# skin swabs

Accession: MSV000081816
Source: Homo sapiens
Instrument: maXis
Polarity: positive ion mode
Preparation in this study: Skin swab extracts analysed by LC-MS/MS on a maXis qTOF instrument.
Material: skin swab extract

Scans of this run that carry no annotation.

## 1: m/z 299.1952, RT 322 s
Mz: [115.0811, 146.1043, 155.0819, 159.1160, 169.1040, 182.1056, 210.1463, 211.1492, 253.1963, 254.1986]
I: [8, 8, 33, 16, 8, 8, 10, 62, 100, 18]

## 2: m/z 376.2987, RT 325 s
Mz: [145.1066, 194.1379, 201.1653, 226.2180, 228.2059, 296.1931, 297.2239, 316.1941, 323.2271, 374.2046]
I: [8, 25, 7, 100, 9, 7, 8, 7, 7, 7]

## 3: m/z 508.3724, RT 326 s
Mz: [131.0881, 134.0681, 134.0943, 184.0734, 209.1560, 226.2159, 261.0058, 283.8077, 464.3755, 472.2897]
I: [11, 6, 6, 6, 5, 100, 6, 6, 12, 6]

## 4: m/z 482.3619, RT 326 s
Mz: [99.0814, 157.1226, 215.1640, 226.2155, 227.2139, 464.3672, 465.3553, 466.3522, 480.3756, 482.3656]
I: [35, 33, 15, 100, 15, 33, 29, 34, 21, 44]

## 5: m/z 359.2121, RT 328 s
Mz: [155.0901, 206.1242, 249.1840, 256.2174, 301.2155, 323.2388, 333.9555, 341.2112, 343.2471, 357.2070]
I: [22, 25, 25, 21, 22, 20, 21, 29, 20, 100]

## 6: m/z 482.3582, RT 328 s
Mz: [121.1020, 131.0720, 187.1485, 226.2240, 228.1154, 255.1416, 326.2763, 393.3075, 425.1163, 464.3574]
I: [53, 53, 47, 54, 100, 56, 50, 60, 53, 79]

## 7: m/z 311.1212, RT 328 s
Mz: [107.0506, 143.0146, 149.0951, 165.1018, 241.1189, 277.2194, 293.1652, 293.2040, 294.2270, 311.1253]
I: [15, 41, 18, 19, 12, 15, 18, 24, 19, 100]

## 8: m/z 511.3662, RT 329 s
Mz: [133.0874, 147.1055, 240.0666, 307.2046, 342.2639, 366.9934, 457.1173, 509.2980, 509.3354, 511.3681]
I: [43, 22, 19, 17, 22, 18, 22, 17, 32, 100]

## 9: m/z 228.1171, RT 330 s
Mz: [151.0409, 151.9827, 193.1575, 209.1892]
I: [85, 100, 33, 37]

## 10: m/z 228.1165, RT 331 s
Mz: [123.0819, 157.1387, 189.1234, 202.1252, 214.1822]
I: [100, 82, 22, 82, 65]

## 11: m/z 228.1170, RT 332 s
Mz: [90.9835, 113.9587, 126.9725, 145.9325, 151.1441, 161.1321, 181.2326, 186.1065, 210.1993]
I: [48, 35, 49, 100, 22, 54, 12, 52, 58]

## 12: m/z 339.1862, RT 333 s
Mz: [246.1244, 258.2384, 273.2193, 276.2308, 299.1669, 301.2225, 321.1780, 322.1804, 337.2425, 339.1909]
I: [12, 14, 11, 10, 18, 14, 52, 21, 34, 100]

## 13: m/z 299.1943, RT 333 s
Mz: [133.1002, 155.0861, 173.1342, 181.0979, 197.1312, 210.1350, 211.1455, 212.1544, 253.1954, 254.1985]
I: [15, 20, 12, 11, 12, 13, 21, 12, 100, 38]

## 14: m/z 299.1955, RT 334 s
Mz: [155.0867, 159.1176, 173.1361, 183.1154, 197.1316, 211.1486, 253.1949, 254.1987, 281.1910, 299.1993]
I: [9, 12, 3, 4, 9, 16, 93, 23, 7, 100]

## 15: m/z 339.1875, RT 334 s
Mz: [110.1033, 125.1243, 131.0782, 161.1389, 195.1321, 303.2296, 321.1819, 321.2359, 322.1890, 337.2270]
I: [10, 11, 9, 8, 13, 20, 100, 10, 27, 8]

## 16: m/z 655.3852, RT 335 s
Mz: [110.0362, 310.6970, 321.1798, 338.0798, 339.1913, 339.2485, 340.1990, 380.2224, 438.2089, 655.3893]
I: [7, 6, 45, 7, 100, 9, 16, 22, 10, 16]

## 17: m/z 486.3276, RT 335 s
Mz: [110.0387, 177.1133, 191.1848, 201.1618, 239.1415, 269.1709, 376.1288, 451.3155, 467.3601, 484.3900]
I: [30, 28, 34, 32, 28, 30, 34, 34, 29, 100]

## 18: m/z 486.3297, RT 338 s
Mz: [97.0683, 103.0719, 217.1392, 233.0637, 233.1639, 268.1479, 279.1254, 317.7014, 320.8673, 404.2455]
I: [70, 85, 89, 67, 87, 100, 70, 76, 75, 70]

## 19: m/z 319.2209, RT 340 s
Mz: [105.0742, 139.1087, 181.2033, 199.1500, 273.2206, 274.2241, 277.1783, 301.2130, 317.2099, 319.2253]
I: [5, 7, 6, 6, 14, 6, 8, 21, 12, 100]

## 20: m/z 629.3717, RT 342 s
Mz: [187.1097, 199.1113, 227.1427, 269.1894, 315.1943, 316.1981, 317.2052, 318.2008, 319.2266, 356.2206]
I: [13, 1, 1, 3, 100, 17, 4, 1, 7, 1]

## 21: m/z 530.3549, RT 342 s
Mz: [164.1166, 177.1125, 217.1021, 229.1217, 254.1201, 254.2478, 453.3327, 453.3714, 469.3317, 511.3736]
I: [89, 78, 87, 93, 96, 83, 100, 88, 90, 87]

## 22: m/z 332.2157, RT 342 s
Mz: [141.1318, 181.0980, 187.1116, 227.1405, 228.1412, 237.1270, 287.2091, 315.1970, 315.2557, 316.1977]
I: [4, 3, 23, 4, 4, 3, 4, 100, 4, 21]

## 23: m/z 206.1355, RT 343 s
Mz: [102.0731, 145.0665, 188.1274, 189.1354, 206.1374]
I: [5, 1, 23, 5, 100]

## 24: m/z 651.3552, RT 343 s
Mz: [311.2211, 326.3173, 328.0867, 337.1725, 338.1847, 369.2478, 477.2426, 564.7925, 616.4024, 649.4167]
I: [27, 28, 30, 100, 44, 28, 29, 25, 29, 36]

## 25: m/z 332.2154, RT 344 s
Mz: [135.1154, 147.0849, 149.0566, 149.0972, 187.1084, 199.1149, 208.2101, 241.1941, 277.2233, 315.1947]
I: [17, 21, 25, 18, 25, 18, 18, 19, 23, 100]

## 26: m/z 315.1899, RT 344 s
Mz: [136.0894, 171.0859, 187.1110, 195.1402, 216.1809, 229.2000, 253.1967, 255.1797, 278.2154, 315.1939]
I: [9, 16, 81, 8, 8, 7, 9, 8, 9, 100]

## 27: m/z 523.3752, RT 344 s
Mz: [99.0829, 101.1003, 157.1221, 157.1990, 159.1336, 175.1360, 215.1616, 328.2028, 520.2960, 523.3698]
I: [30, 13, 100, 12, 12, 14, 38, 13, 12, 16]

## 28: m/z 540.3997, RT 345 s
Mz: [157.1218, 215.1659, 255.2423, 256.2455, 331.2609, 494.4005, 495.2815, 523.3906, 524.3960, 538.4164]
I: [73, 34, 49, 34, 26, 22, 36, 100, 22, 28]

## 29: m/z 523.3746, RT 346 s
Mz: [99.0788, 101.0973, 117.0933, 125.0964, 140.1066, 157.1225, 158.1281, 215.1640, 233.1698, 244.1580]
I: [46, 17, 27, 23, 14, 100, 15, 40, 17, 19]

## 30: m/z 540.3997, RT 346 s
Mz: [119.0865, 133.0889, 157.1214, 215.0571, 215.1633, 225.1115, 322.1186, 339.0352, 517.9917, 523.3912]
I: [25, 31, 91, 24, 100, 26, 26, 24, 30, 53]

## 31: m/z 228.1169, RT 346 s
Mz: [163.9640, 174.0179, 178.9895, 182.9888]
I: [97, 24, 24, 100]

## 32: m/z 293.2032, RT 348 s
Mz: [111.1158, 121.1042, 171.1431, 204.1539, 217.2263, 274.2174, 275.2034, 277.2440, 291.1914, 293.2074]
I: [12, 10, 10, 10, 13, 12, 37, 14, 28, 100]

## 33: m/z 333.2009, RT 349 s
Mz: [91.0579, 253.2170, 254.2214, 271.2014, 286.1892, 287.2014, 313.2116, 315.1973, 331.2302, 333.2055]
I: [26, 100, 43, 26, 26, 38, 32, 29, 30, 60]

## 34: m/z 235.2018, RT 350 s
Mz: [95.0888, 107.0878, 109.1041, 125.9569, 149.1492, 151.1527, 179.1431, 189.2200, 193.9696, 217.1946]
I: [32, 30, 25, 19, 27, 19, 19, 22, 19, 100]

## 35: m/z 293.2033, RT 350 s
Mz: [125.1356, 171.0818, 173.1141, 183.1766, 193.0128, 253.2302, 275.1866, 291.1888, 291.2268, 293.2067]
I: [8, 9, 8, 9, 10, 9, 8, 9, 8, 100]

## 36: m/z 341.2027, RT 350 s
Mz: [125.0258, 201.1248, 213.9543, 279.2272, 294.2395, 320.1757, 321.2585, 339.1868, 341.2061]
I: [4, 4, 3, 2, 1, 3, 1, 2, 100]

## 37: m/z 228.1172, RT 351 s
Mz: [83.0893, 84.9153, 113.9675, 131.9709, 155.9918, 163.1474, 163.9635, 186.9569, 210.1922, 228.1196]
I: [28, 4, 17, 13, 15, 21, 5, 7, 17, 100]

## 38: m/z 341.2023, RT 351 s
Mz: [145.0977, 156.9797, 226.1501, 240.2309, 276.2344, 285.2213, 297.2464, 323.1995, 339.2150, 341.2072]
I: [3, 2, 2, 2, 2, 2, 3, 2, 2, 100]

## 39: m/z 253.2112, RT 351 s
Mz: [85.1039, 97.0632, 110.1029, 133.1009, 137.1306, 185.1515, 189.1293, 217.1933, 228.9304, 235.2031]
I: [27, 23, 23, 27, 24, 26, 31, 100, 28, 66]

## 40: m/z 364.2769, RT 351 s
Mz: [163.1075, 165.1203, 255.2044, 275.0470, 305.2541, 319.1287, 319.2255, 320.2245, 321.2310, 355.1526]
I: [15, 14, 13, 16, 15, 13, 100, 28, 22, 22]

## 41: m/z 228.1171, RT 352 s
Mz: [141.9822, 186.9550, 188.9765, 191.9390, 209.1877]
I: [76, 96, 72, 53, 100]

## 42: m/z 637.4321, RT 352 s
Mz: [115.0764, 133.0878, 145.0973, 319.2262, 321.2313, 387.9481, 461.2920, 531.7983, 635.3716, 635.4225]
I: [38, 47, 30, 100, 32, 30, 31, 31, 78, 95]

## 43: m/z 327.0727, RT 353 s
Mz: [149.9410, 201.1895, 209.0465, 215.0278, 226.0435, 233.0362, 273.1543, 293.1537, 310.1295, 325.2317]
I: [51, 39, 41, 82, 36, 100, 46, 34, 42, 38]

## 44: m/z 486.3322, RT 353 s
Mz: [109.0639, 133.0987, 227.0527, 254.1400, 257.1989, 260.1368, 285.2216, 406.2176, 409.2693, 423.3062]
I: [40, 100, 47, 54, 38, 48, 39, 46, 65, 46]

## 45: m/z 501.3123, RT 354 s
Mz: [161.1132, 273.1869, 287.1683, 350.2843, 409.3108, 437.3082, 456.3375, 481.3709, 499.2908, 499.4026]
I: [36, 35, 37, 36, 100, 41, 37, 53, 51, 39]

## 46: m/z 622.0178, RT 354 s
Mz: [193.0510, 311.9429, 393.9660, 413.9702, 498.3221, 540.0108, 618.4164, 619.3096, 619.4259, 620.4111]
I: [21, 27, 23, 26, 20, 21, 46, 20, 100, 25]

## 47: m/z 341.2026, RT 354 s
Mz: [98.9884, 157.1052, 171.0694, 207.0296, 216.1796, 218.1331, 252.1767, 301.2203, 323.2008, 339.1924]
I: [17, 17, 28, 19, 17, 15, 34, 28, 100, 39]

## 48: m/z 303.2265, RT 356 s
Mz: [109.1061, 123.1179, 135.1603, 145.1033, 191.1113, 193.1196, 201.1636, 243.2134, 255.2151, 301.2197]
I: [12, 36, 11, 13, 13, 40, 32, 11, 16, 100]

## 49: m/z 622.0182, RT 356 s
Mz: [177.1131, 305.2143, 341.2141, 353.9534, 413.9695, 414.9595, 455.9800, 539.9971, 619.4088, 620.4017]
I: [43, 51, 51, 44, 44, 50, 43, 100, 52, 79]

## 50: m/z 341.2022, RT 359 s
Mz: [117.0579, 133.0906, 143.0090, 143.0221, 163.0758, 182.0446, 319.2077, 322.2525, 324.3662, 336.1790]
I: [67, 41, 62, 100, 46, 39, 41, 36, 31, 44]

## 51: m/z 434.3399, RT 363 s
Mz: [89.0623, 133.0920, 141.0770, 228.1232, 240.2308, 241.2361, 390.3192, 393.1598, 406.3516, 434.3462]
I: [5, 5, 3, 7, 100, 14, 9, 7, 5, 68]

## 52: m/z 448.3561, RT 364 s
Mz: [240.2303, 254.2075, 254.2464, 255.2503, 256.2578, 404.3297, 405.3333, 406.3482, 409.1328, 448.3611]
I: [2, 2, 100, 17, 2, 4, 2, 1, 1, 24]

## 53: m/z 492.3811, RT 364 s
Mz: [212.2289, 240.2366, 254.2473, 255.2478, 256.2516, 259.1082, 448.3637, 449.3600, 450.3790, 492.3883]
I: [3, 2, 100, 8, 3, 2, 12, 3, 2, 28]

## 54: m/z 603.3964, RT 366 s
Mz: [133.0856, 232.0549, 303.1440, 311.2036, 317.2123, 561.3634, 600.4623, 601.3550, 601.4730, 603.4045]
I: [8, 5, 7, 6, 7, 5, 10, 6, 12, 100]

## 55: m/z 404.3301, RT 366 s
Mz: [127.1484, 199.0925, 212.2345, 219.1437, 254.2463, 255.2515, 256.2469, 343.2306, 385.2328, 402.2638]
I: [14, 11, 17, 13, 100, 23, 10, 10, 11, 10]

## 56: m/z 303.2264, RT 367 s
Mz: [109.1049, 123.1161, 133.1034, 135.1170, 149.1321, 193.1255, 242.2072, 257.2252, 285.2201, 303.2290]
I: [14, 31, 13, 13, 13, 21, 15, 44, 14, 100]

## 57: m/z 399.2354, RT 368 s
Mz: [89.0601, 133.0849, 151.0965, 152.1026, 169.1962, 177.1188, 257.2463, 265.1601, 319.2835, 320.2926]
I: [8, 7, 31, 5, 4, 4, 7, 6, 100, 20]

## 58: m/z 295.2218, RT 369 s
Mz: [91.0556, 133.1040, 151.1107, 221.1588, 251.1775, 259.2079, 277.2159, 278.2203, 279.2157, 293.2030]
I: [4, 10, 15, 4, 7, 4, 100, 29, 6, 6]

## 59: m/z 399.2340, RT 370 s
Mz: [89.0593, 133.0846, 151.0988, 299.1569, 300.1653, 319.2843, 320.2869, 325.2076, 343.2174, 383.2692]
I: [7, 6, 29, 11, 7, 100, 25, 7, 5, 5]

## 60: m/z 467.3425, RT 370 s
Mz: [187.1450, 189.1603, 201.1703, 213.1677, 341.2684, 385.2906, 407.3280, 447.2835, 448.9366, 449.3365]
I: [76, 55, 75, 68, 42, 100, 100, 48, 38, 47]

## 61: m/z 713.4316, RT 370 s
Mz: [147.0844, 341.1588, 342.2782, 371.1656, 371.9572, 391.1992, 421.2325, 422.2378, 433.1191, 575.3312]
I: [27, 23, 22, 29, 29, 23, 100, 55, 24, 25]

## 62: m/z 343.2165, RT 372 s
Mz: [85.0649, 105.0336, 163.0766, 164.0839, 227.1060, 228.1526, 229.1976, 279.2321, 325.2139, 326.2167]
I: [20, 30, 69, 24, 19, 27, 16, 23, 100, 57]

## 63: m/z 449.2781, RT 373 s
Mz: [114.9676, 137.0951, 147.1032, 205.1484, 229.2183, 258.2249, 273.2441, 365.1472, 407.1505, 412.2567]
I: [73, 75, 79, 100, 72, 82, 76, 98, 92, 77]

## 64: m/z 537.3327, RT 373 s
Mz: [85.0685, 133.0893, 142.1042, 147.1035, 227.2043, 240.2318, 241.1647, 310.3144, 515.3437, 537.3394]
I: [17, 18, 17, 22, 45, 22, 20, 18, 18, 100]

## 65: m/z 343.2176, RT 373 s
Mz: [105.0314, 144.1116, 163.0716, 251.0864, 267.2335, 299.2374, 321.6806, 325.2129, 327.2282, 327.2918]
I: [16, 18, 21, 19, 16, 18, 18, 100, 16, 20]

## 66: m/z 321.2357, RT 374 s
Mz: [123.1144, 180.0810, 180.1045, 257.2302, 265.8165, 275.2374, 302.2190, 303.2283, 304.2401, 321.2366]
I: [10, 9, 9, 31, 10, 15, 10, 16, 9, 100]

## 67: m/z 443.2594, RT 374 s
Mz: [194.1331, 221.1398, 319.1965, 363.3129, 364.3131, 365.2088, 365.3200, 425.3696, 427.2980, 428.3125]
I: [34, 38, 56, 100, 44, 33, 33, 84, 40, 34]

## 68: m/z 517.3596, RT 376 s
Mz: [133.0830, 166.0901, 192.1854, 345.1658, 354.2239, 455.3487, 460.4633, 495.2775, 514.4241, 515.3585]
I: [33, 29, 30, 26, 26, 33, 31, 26, 29, 100]

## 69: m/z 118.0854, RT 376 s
Mz: [117.0502, 118.0673, 118.0874]
I: [15, 24, 100]

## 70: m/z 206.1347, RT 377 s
Mz: [102.0401, 102.0564, 149.0273, 170.1187, 171.1237, 187.9998, 188.1268, 189.2177]
I: [21, 22, 16, 26, 24, 9, 100, 8]

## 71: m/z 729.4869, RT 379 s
Mz: [89.0664, 133.0923, 161.1154, 227.2014, 228.2072, 287.1431, 353.2249, 359.2790, 579.4105, 727.4588]
I: [4, 6, 4, 100, 11, 4, 6, 6, 4, 69]

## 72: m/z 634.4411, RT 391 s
Mz: [89.0626, 133.0860, 165.0927, 247.2043, 291.2323, 297.2464, 617.4203, 618.4257, 632.4325, 634.4485]
I: [8, 10, 5, 5, 15, 4, 15, 6, 3, 100]

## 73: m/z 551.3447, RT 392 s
Mz: [228.1201, 229.1191, 287.1412, 465.2369, 466.2618, 548.4134]
I: [100, 22, 16, 27, 18, 21]

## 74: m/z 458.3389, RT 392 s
Mz: [85.1011, 133.0872, 165.0919, 227.1283, 247.2072, 291.2327, 315.1789, 316.1856, 441.3214, 442.3232]
I: [4, 12, 8, 5, 5, 9, 50, 8, 100, 32]

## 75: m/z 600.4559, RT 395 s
Mz: [115.0776, 133.0863, 177.1104, 343.7290, 371.2374, 389.2182, 415.2498, 585.5693, 597.3845, 598.3836]
I: [26, 47, 33, 26, 26, 27, 100, 28, 91, 32]

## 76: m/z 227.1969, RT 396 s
Mz: [140.1179, 141.9556, 149.1358, 151.1522, 153.1235, 167.1489, 188.1013, 191.1741, 192.1770, 209.1903]
I: [38, 42, 100, 49, 38, 50, 35, 74, 40, 77]

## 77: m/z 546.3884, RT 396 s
Mz: [133.0885, 165.0930, 209.1116, 265.1854, 291.2399, 403.2300, 529.3709, 530.3704, 531.3748, 543.3651]
I: [15, 18, 13, 18, 13, 21, 100, 40, 13, 19]

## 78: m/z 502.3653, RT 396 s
Mz: [89.0571, 111.1185, 133.0865, 177.1126, 291.2326, 359.2143, 485.3473, 486.3484, 499.3533, 502.3703]
I: [20, 15, 15, 16, 24, 40, 100, 58, 19, 61]

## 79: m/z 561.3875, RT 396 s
Mz: [152.1105, 221.0208, 228.1183, 558.2968, 558.3607, 558.4188, 558.8400, 559.3212, 559.3499, 561.3942]
I: [12, 11, 12, 8, 15, 9, 20, 8, 18, 100]

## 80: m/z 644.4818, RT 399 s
Mz: [104.0714, 133.0874, 177.1131, 296.1918, 302.2721, 327.2140, 627.4656, 627.4951, 628.4837, 642.4895]
I: [45, 75, 100, 59, 45, 45, 72, 71, 54, 60]

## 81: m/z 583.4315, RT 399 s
Mz: [89.0618, 133.0856, 177.1133, 221.1399, 257.2513, 282.2793, 283.2862, 301.2721, 309.1967, 583.4367]
I: [28, 27, 55, 25, 28, 16, 19, 16, 19, 100]

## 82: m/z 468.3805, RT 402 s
Mz: [89.0595, 133.0858, 161.0980, 177.1142, 257.2484, 283.1760, 451.3614, 452.3661, 453.3673, 466.4052]
I: [17, 16, 4, 5, 6, 11, 100, 22, 4, 3]

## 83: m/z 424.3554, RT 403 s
Mz: [85.0709, 89.0616, 133.0857, 135.1035, 239.1487, 363.3030, 391.2108, 407.3374, 408.3425, 422.7726]
I: [5, 5, 17, 5, 18, 5, 5, 100, 26, 5]

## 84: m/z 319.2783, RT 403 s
Mz: [86.1005, 89.0602, 126.1090, 133.0857, 151.0984, 191.1660, 216.1765, 257.2630, 301.2202, 302.2183]
I: [28, 100, 26, 24, 90, 21, 24, 23, 48, 21]

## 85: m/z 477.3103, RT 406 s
Mz: [146.1320, 149.0692, 177.1120, 195.0784, 235.2063, 260.1684, 376.3311, 445.2877, 475.3040, 475.8100]
I: [8, 8, 15, 8, 9, 8, 8, 11, 100, 41]

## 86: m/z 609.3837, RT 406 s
Mz: [159.0534, 229.2197, 509.2654, 531.3837, 532.3871, 592.3694, 606.3906, 606.4554, 606.8860, 607.3927]
I: [31, 37, 45, 100, 47, 40, 76, 49, 64, 56]

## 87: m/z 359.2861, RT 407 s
Mz: [110.1055, 135.1175, 163.1126, 167.0355, 175.1480, 189.1618, 231.1756, 259.2122, 271.2062, 341.2866]
I: [18, 33, 18, 17, 20, 28, 19, 17, 17, 100]

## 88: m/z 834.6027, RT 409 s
Mz: [89.0617, 133.0866, 177.1113, 221.1408, 227.2054, 343.1796, 571.4334, 635.3842, 732.2198, 834.6135]
I: [12, 13, 10, 8, 4, 4, 4, 11, 4, 100]

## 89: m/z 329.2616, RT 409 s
Mz: [82.9461, 118.0885, 121.1049, 124.1256, 135.1190, 219.2124, 220.2137, 237.2244, 308.2078, 311.2581]
I: [22, 27, 57, 26, 25, 100, 39, 78, 23, 94]

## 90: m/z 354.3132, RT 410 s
Mz: [105.0721, 147.0863, 164.1137, 192.8608, 228.1217, 295.2795, 317.3177, 331.3020, 332.3013, 336.3088]
I: [23, 22, 24, 21, 30, 49, 21, 100, 31, 26]

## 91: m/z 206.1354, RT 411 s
Mz: [80.9484, 102.0582, 103.0723, 104.0733, 123.1094, 170.1131, 178.1137, 188.1281, 206.1388]
I: [4, 9, 6, 6, 3, 6, 4, 23, 100]

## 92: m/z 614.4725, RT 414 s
Mz: [89.0585, 133.0866, 134.0892, 177.1132, 371.2189, 415.2510, 416.2542, 427.2167, 597.4592, 598.4524]
I: [6, 49, 8, 16, 6, 100, 5, 6, 12, 6]

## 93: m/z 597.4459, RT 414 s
Mz: [133.0867, 134.0892, 177.1128, 221.1337, 415.2527, 416.2595, 577.8719, 595.3157, 595.3790, 597.4533]
I: [26, 4, 10, 4, 100, 16, 3, 4, 8, 6]

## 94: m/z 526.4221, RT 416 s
Mz: [89.0644, 133.0866, 177.1125, 327.2013, 328.2033, 509.4016, 510.4182, 523.5991, 524.5992, 526.4288]
I: [7, 36, 10, 100, 21, 13, 4, 24, 6, 88]

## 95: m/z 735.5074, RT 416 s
Mz: [129.0968, 177.0904, 190.1444, 291.2190, 317.2020, 401.2783, 425.2567, 489.7333, 579.3428, 733.4897]
I: [53, 48, 57, 100, 57, 48, 53, 49, 54, 75]

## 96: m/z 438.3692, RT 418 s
Mz: [119.0905, 163.1485, 177.1143, 195.1209, 201.1063, 231.1806, 239.1493, 240.1536, 419.3358, 421.3561]
I: [6, 12, 8, 6, 6, 8, 100, 11, 7, 12]

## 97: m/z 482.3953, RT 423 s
Mz: [89.0672, 133.0873, 178.1235, 233.8711, 283.1651, 367.2432, 387.1485, 389.7617, 465.3798, 466.3771]
I: [20, 54, 19, 20, 33, 28, 21, 30, 100, 29]

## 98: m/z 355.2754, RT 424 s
Mz: [99.0662, 111.0576, 111.1171, 113.0773, 117.0709, 298.1164, 313.2967, 325.9629, 331.3000, 353.3976]
I: [32, 24, 22, 27, 43, 30, 80, 22, 100, 30]

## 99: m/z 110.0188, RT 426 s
Mz: [89.5076, 90.5062, 91.3180, 98.5128, 99.5106, 108.5164, 110.0212]
I: [54, 10, 5, 100, 29, 17, 47]

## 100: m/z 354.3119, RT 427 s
Mz: [95.0161, 170.0995, 251.1911, 295.2845, 313.2927, 329.9351, 331.3058, 336.3053, 337.3131, 350.9510]
I: [14, 16, 14, 17, 15, 12, 100, 14, 13, 11]

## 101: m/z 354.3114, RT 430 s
Mz: [99.0682, 101.0433, 113.0773, 163.1238, 228.1165, 313.2950, 314.2993, 331.3004, 336.3111, 349.3586]
I: [19, 39, 21, 18, 36, 28, 43, 100, 19, 23]

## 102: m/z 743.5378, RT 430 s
Mz: [171.1716, 177.1177, 191.1260, 221.1295, 261.1801, 529.3244, 547.3323, 548.3374, 566.2501, 741.4442]
I: [10, 28, 11, 19, 11, 10, 100, 19, 10, 12]

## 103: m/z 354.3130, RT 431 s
Mz: [97.1041, 113.0741, 127.1079, 228.1213, 313.2939, 314.2917, 331.3056, 332.2974, 336.3133, 354.3149]
I: [11, 8, 9, 14, 29, 12, 42, 8, 12, 100]

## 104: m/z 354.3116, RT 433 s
Mz: [99.0664, 101.0409, 121.0695, 141.1096, 228.1278, 309.1778, 313.2801, 331.3008, 332.2867, 354.3161]
I: [14, 18, 11, 10, 10, 10, 11, 100, 11, 90]

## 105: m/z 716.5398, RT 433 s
Mz: [101.0625, 115.1121, 116.1174, 117.0915, 151.0878, 173.1543, 231.2008, 505.0424, 589.4462, 716.5457]
I: [35, 43, 23, 34, 27, 58, 43, 23, 29, 100]

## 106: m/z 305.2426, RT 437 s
Mz: [133.1027, 188.0421, 189.1598, 221.1570, 259.2443, 260.2498, 261.2194, 261.2460, 287.2266, 303.1604]
I: [12, 17, 12, 13, 100, 22, 14, 15, 24, 18]

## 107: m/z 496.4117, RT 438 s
Mz: [84.9833, 89.0626, 131.0736, 133.0860, 177.1165, 239.1483, 283.1788, 284.1749, 461.2921, 479.3987]
I: [12, 22, 15, 28, 18, 20, 100, 25, 12, 37]

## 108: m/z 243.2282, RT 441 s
Mz: [143.1048, 162.9967, 177.1588, 180.1762, 207.1369, 211.1246, 224.2062]
I: [100, 19, 77, 34, 64, 66, 98]

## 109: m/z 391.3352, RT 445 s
Mz: [89.0637, 98.9859, 101.0663, 133.0841, 135.1068, 177.1116, 195.1225, 285.2754, 347.3216, 391.3408]
I: [10, 8, 7, 8, 8, 11, 51, 13, 11, 100]

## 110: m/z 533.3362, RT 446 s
Mz: [103.0742, 127.1472, 133.0932, 175.0547, 185.1987, 229.1071, 232.1217, 243.2297, 531.3479, 533.3416]
I: [4, 8, 5, 4, 4, 5, 5, 4, 8, 100]

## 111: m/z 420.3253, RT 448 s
Mz: [171.1394, 172.1441, 208.8193, 228.1190, 232.0948, 248.2098, 308.0981, 348.0496, 404.3313, 418.3023]
I: [100, 14, 20, 18, 16, 18, 19, 16, 15, 17]

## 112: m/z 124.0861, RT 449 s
Mz: [94.9461, 99.9478, 124.0877]
I: [14, 16, 100]

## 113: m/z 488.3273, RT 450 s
Mz: [129.1259, 189.1655, 212.9543, 228.1197, 461.2831, 485.1252, 485.2573, 485.3399, 486.3692, 488.3331]
I: [12, 15, 15, 14, 15, 15, 21, 13, 15, 100]

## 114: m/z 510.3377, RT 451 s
Mz: [133.0908, 185.1888, 228.1175, 239.1476, 255.1215, 261.2104, 345.3225, 443.2947, 468.7100, 494.4145]
I: [77, 68, 100, 66, 97, 94, 70, 67, 66, 70]

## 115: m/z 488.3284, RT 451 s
Mz: [101.0975, 127.1488, 161.1179, 185.1900, 187.0226, 203.1251, 230.2144, 308.3101, 486.2544, 486.3469]
I: [54, 54, 70, 59, 60, 54, 54, 74, 100, 69]

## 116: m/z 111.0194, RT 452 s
Mz: [87.0036, 90.0099, 90.8969, 99.9484, 111.0221]
I: [36, 58, 14, 37, 100]

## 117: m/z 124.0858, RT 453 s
Mz: [107.0723, 115.9618, 124.0884]
I: [9, 13, 100]

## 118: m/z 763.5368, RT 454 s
Mz: [161.1172, 263.1882, 424.3168, 445.2706, 529.3386, 620.2433, 634.9023, 735.4573, 753.0698, 761.5239]
I: [86, 74, 69, 100, 61, 67, 76, 64, 74, 78]
